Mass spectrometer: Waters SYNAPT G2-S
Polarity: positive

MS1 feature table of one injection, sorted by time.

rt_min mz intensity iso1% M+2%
13.07 459.468 9.2e2 - -
13.07 432.171 8.4e2 - -
13.10 446.129 9.8e2 - -
13.10 461.198 1.3e3 - -
13.21 488.198 8.3e2 - -
13.21 306.301 1.2e3 - -
13.23 685.191 9.2e2 - -
13.23 302.100 8.9e2 - -
13.23 834.225 8.4e2 - -
13.24 674.306 9.3e2 - -
13.26 149.024 9.8e2 - -
13.32 430.154 9.9e2 - -
13.40 373.138 1.1e3 - -
13.42 501.190 1.2e3 - -
13.43 759.209 9.3e2 - -
13.46 751.220 9.7e2 57 -
13.46 395.188 9.4e2 - -
13.50 517.164 9.5e2 - -
13.50 603.271 9.5e2 - -
13.55 359.119 8.4e2 - -
13.57 603.269 9.6e2 - -
13.58 461.198 1.0e3 - -
13.59 226.104 8.6e2 - -
13.60 674.304 8.4e2 - -
13.71 603.274 9.4e2 - -
13.78 395.188 1.0e3 - -
13.79 501.190 1.2e3 - -
13.85 572.226 1.1e3 37 -
13.89 674.303 8.4e2 - -
13.94 760.205 9.0e2 53 -
13.99 226.104 9.3e2 - -
13.99 466.220 8.7e2 - -
14.00 572.228 8.8e2 54 -
14.05 461.198 1.1e3 - -
14.09 212.233 1.2e3 - -
14.10 759.209 1.0e3 - -
14.11 532.234 1.3e3 - -
14.13 643.262 1.1e3 31 -
14.16 603.273 8.6e2 42 -
14.26 550.244 1.0e3 - -
14.29 759.213 8.4e2 - -
14.40 643.261 1.0e3 45 -
14.41 479.209 1.2e3 34 -
14.47 686.187 1.0e3 - -
14.52 466.225 1.1e3 - -
14.57 461.198 1.2e3 - -
14.59 751.215 8.7e2 - -
14.60 630.273 9.6e2 - -
14.61 603.270 1.2e3 - -
14.67 493.225 8.6e2 - -
14.69 759.208 8.7e2 - -
14.74 674.306 9.6e2 59 -
14.78 635.312 8.6e2 - -
14.85 415.146 1.0e3 - -
14.86 751.220 8.7e2 - -
14.93 348.320 1.1e3 - -
14.94 253.115 9.8e2 - -
14.96 488.198 8.9e2 - -
15.02 834.232 9.1e2 - -
15.02 761.204 9.1e2 - -
15.08 687.190 9.2e2 - -
15.15 348.321 1.0e3 - -
15.15 459.468 1.5e3 - -
15.17 212.234 1.4e3 - -
15.29 762.213 1.3e3 - -
15.32 760.208 6.1e3 49 24
15.32 487.499 1.6e3 - -
15.32 1056.277 8.8e2 37 -
15.32 302.101 8.5e2 - -
15.41 833.227 1.2e4 77 42
15.41 514.526 1.1e4 37 7
15.42 832.226 1.4e4 - -
15.48 983.267 3.1e3 - -
15.50 911.240 1.3e3 - -
15.53 906.244 1.8e4 - -
15.53 910.241 3.3e3 24 14
15.57 907.245 1.5e4 87 47
15.67 984.259 5.8e3 50 -
15.71 983.260 9.5e3 - -
15.71 836.215 8.7e2 - -
15.75 986.255 9.1e2 - -
15.75 981.262 2.0e4 94 -
15.75 980.261 2.0e4 - -
15.83 751.225 1.5e3 - -
15.84 1054.279 2.1e4 106 100
15.84 1059.276 3.0e3 - -
15.84 570.588 1.2e3 47 -
15.85 182.188 1.8e3 - -
15.94 1058.276 6.5e3 - -
15.94 1060.274 1.3e3 - -
15.95 281.047 1.5e3 - -
15.95 429.081 9.0e2 - -
16.01 762.206 1.1e3 - -
16.02 1132.294 6.8e3 - -
16.02 1134.292 1.6e3 36 -
16.05 355.064 1.8e3 - -
16.06 1133.294 3.2e3 - -
16.06 1128.297 1.6e4 113 -
16.11 1170.317 1.4e3 39 51
16.11 1169.318 9.2e2 - -
16.11 822.736 8.6e2 - -
16.23 824.749 8.5e2 - -
16.25 1059.280 1.0e3 - -
16.51 550.619 4.2e3 46 -
16.51 253.114 9.0e2 - -
16.68 751.219 2.1e3 - -
16.68 536.156 1.7e3 - -
16.68 762.212 1.3e3 - -
16.72 1132.290 1.3e3 - -
16.76 910.238 1.1e3 56 -
16.84 240.228 8.5e2 - -
16.87 212.234 9.9e2 - -
16.87 1132.301 8.7e2 - -
17.06 751.220 2.1e3 41 -
17.08 687.193 1.4e3 - -
17.23 910.243 1.5e3 - -
17.26 306.302 1.1e3 - -
17.30 348.320 9.8e2 32 -
17.34 1056.279 3.6e3 - -
17.52 1058.280 1.3e3 - -
17.56 1131.303 1.5e3 - -
17.57 909.259 1.0e3 - -
17.74 910.245 1.0e3 - -
17.79 149.024 9.5e2 - -
17.80 984.258 1.9e3 - -
17.91 1058.276 1.5e3 - -
18.09 1057.284 1.6e3 - -
18.16 762.206 1.6e3 - -
18.16 240.229 1.0e3 - -
18.21 688.188 1.2e3 - -
18.22 761.208 3.6e3 - -
18.22 212.234 1.1e3 26 -
18.23 306.302 1.3e3 - -
18.39 688.188 1.1e3 33 -
18.42 182.188 2.1e3 18 -
18.44 910.242 1.2e3 - -
18.53 1055.283 2.8e3 - -
18.60 687.190 2.6e3 - -
18.61 836.230 8.3e2 31 -
18.64 688.191 1.1e3 - -
18.66 983.261 2.0e3 - -
18.77 688.184 1.1e3 - -
18.78 536.156 3.3e3 46 -
18.87 910.241 1.2e3 - -
18.92 947.268 1.1e3 81 87
18.92 873.253 8.6e2 - -
19.04 240.228 9.7e2 26 -
19.09 537.157 1.6e3 - -
19.14 836.227 1.1e3 - -
19.19 538.154 1.4e3 - -
19.21 612.172 3.4e3 - -
19.21 516.532 1.0e3 - -
19.26 1056.278 2.5e3 - -
19.31 613.172 1.4e3 - -
19.31 611.175 4.5e3 - -
19.52 909.243 1.6e3 - -
19.58 873.253 1.2e3 - -
19.58 947.268 1.0e3 78 75
19.63 551.622 9.0e2 - -
19.64 752.223 1.5e3 - -
19.69 335.335 1.1e3 - -
19.81 1056.287 9.5e2 - -
19.85 348.320 8.4e2 - -
19.86 687.193 1.5e3 - -
19.90 835.213 8.3e2 - -
19.98 1128.301 1.0e3 - -
20.07 751.220 3.4e3 - -
20.07 335.336 8.9e2 - -
20.11 835.228 1.5e3 - -
20.15 388.388 1.1e3 - -
20.15 570.588 8.5e2 - -
20.25 242.280 1.6e3 22 -
20.32 1130.291 1.3e3 - -
20.32 1128.302 1.1e3 - -
20.36 258.275 1.0e3 - -
20.37 355.065 9.5e2 - -
20.41 835.231 1.4e3 - -
20.53 1131.295 1.1e3 - -
20.58 516.534 9.3e2 - -
20.62 258.275 1.2e3 30 -
20.62 762.206 1.2e3 37 -
20.62 1131.302 1.0e3 - -
20.63 687.190 2.4e3 - -
20.63 752.224 1.5e3 - -
20.63 836.225 1.2e3 - -
20.80 285.330 1.0e3 - -
20.80 984.258 1.0e3 - -
20.97 983.270 1.5e3 - -
20.97 1131.295 1.2e3 - -
21.06 230.244 9.4e2 - -
21.13 762.213 1.0e3 - -
21.17 1057.284 1.0e3 - -
21.23 909.242 1.9e3 59 -
21.25 1129.295 1.8e3 - -
21.27 980.264 2.6e3 - -
21.28 613.176 8.4e2 29 28
21.28 538.154 8.6e2 - -
21.29 1057.278 1.5e3 - -
21.29 752.227 1.4e3 - -
21.30 688.187 8.9e2 - -
21.38 836.230 8.6e2 - -
21.40 402.403 8.4e2 - -
21.41 1131.304 1.1e3 - -
21.43 256.960 8.8e2 - -
21.46 74.930 1.0e3 - -
21.50 1130.297 1.8e3 - -
21.50 212.234 1.1e3 - -
21.63 115.956 1.8e3 - -
21.67 550.621 1.3e3 - -
21.74 1057.282 1.3e3 - -
21.84 1058.275 1.1e3 40 -
21.85 258.275 1.4e3 - -
21.95 281.047 8.3e2 - -
22.12 835.224 1.7e3 - -
22.18 460.471 9.0e2 - -
22.18 1131.295 1.1e3 - -
22.18 1058.280 1.1e3 - -
22.18 327.377 8.4e2 - -
22.18 752.224 1.5e3 - -
22.19 910.241 9.4e2 - -
22.19 1057.278 1.3e3 - -
22.58 762.207 1.1e3 - -
22.60 140.000 1.5e3 - -
22.60 1128.295 1.5e3 - -
22.77 688.188 8.4e2 42 -
22.92 835.224 1.7e3 - -
22.95 1057.290 8.8e2 - -
23.00 984.258 9.6e2 55 -
23.01 1057.277 1.6e3 - -
23.04 1129.301 1.3e3 - -
23.18 1129.296 1.7e3 - -
23.18 1058.276 1.1e3 42 -
23.18 570.587 8.9e2 - -
23.20 1129.311 9.7e2 - -
23.30 1130.302 1.3e3 - -
23.39 516.530 9.6e2 - -
23.42 96.920 8.4e2 - -
23.44 1130.284 1.2e3 - -
23.44 1128.295 1.4e3 - -
23.45 1131.296 1.2e3 - -
23.66 984.259 9.0e2 - -
23.81 612.177 1.2e3 - -
23.83 1131.286 1.0e3 - -
23.93 835.224 1.9e3 - -
23.94 1128.296 1.5e3 - -
23.95 348.320 9.3e2 - -
24.06 516.532 1.2e3 - -
24.11 1131.303 1.1e3 - -
24.15 910.242 9.7e2 - -
24.15 1058.284 8.5e2 - -
24.16 984.259 9.9e2 - -
24.16 836.222 9.4e2 - -
24.29 335.334 9.3e2 - -
24.39 910.232 8.5e2 - -
24.49 1129.289 1.5e3 - -
24.55 1055.288 1.3e3 - -
24.61 1129.300 1.6e3 - -
24.71 980.272 1.2e3 - -
24.83 836.217 8.8e2 - -
